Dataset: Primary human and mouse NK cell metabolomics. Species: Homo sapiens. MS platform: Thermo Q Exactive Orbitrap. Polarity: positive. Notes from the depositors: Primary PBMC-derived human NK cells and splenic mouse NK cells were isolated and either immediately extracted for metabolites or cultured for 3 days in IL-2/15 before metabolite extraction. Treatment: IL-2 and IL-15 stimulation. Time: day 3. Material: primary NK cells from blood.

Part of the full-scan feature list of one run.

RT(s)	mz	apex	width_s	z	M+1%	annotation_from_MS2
94	361.273	1.7e5	21	-	-
97	885.366	1.3e7	12	1	51
97	902.393	1.2e7	12	-	-
97	515.357	1.1e7	11	1	31	Butyryl trihexyl citrate, C28H50O8 [M+H]+
97	869.371	7.3e6	9	1	58
97	904.589	2.2e6	12	1	52
97	627.534	1.9e6	12	1	48
97	814.557	1.4e6	12	1	49
97	812.543	1.2e6	12	1	48
97	887.563	9.5e5	12	-	-
97	315.216	7.5e5	12	-	-
97	840.573	7.1e5	12	1	57
97	838.558	6.8e5	12	-	-
97	836.542	6.1e5	12	-	-
97	790.559	4.5e5	12	-	-
97	788.544	3.9e5	12	-	-
97	213.112	3.5e5	9	-	-
97	794.567	2.3e5	24	1	55
97	339.289	2.3e5	12	-	-
97	341.305	1.2e5	9	-	-
99	663.452	4.2e6	11	1	44
99	427.305	2.5e6	11	1	25
99	768.552	2.1e6	20	1	47
99	680.479	1.5e6	11	1	50
99	413.253	1.5e6	11	-	-
99	399.250	1.3e6	8	-	-
99	724.526	1.3e6	17	1	42
99	752.557	1.0e6	23	1	47
99	429.372	7.6e5	11	-	-
99	750.542	6.6e5	17	1	52
99	325.200	5.7e5	11	-	-
99	254.211	4.1e5	18	-	-
99	419.315	4.0e5	11	-	-
99	748.526	3.9e5	14	1	63
99	338.361	3.7e5	11	-	-
99	766.535	3.3e5	17	-	-
99	856.567	3.2e5	11	-	-
99	740.521	3.0e5	14	1	32
99	776.557	2.9e5	17	-	-
99	281.247	2.8e5	12	-	-
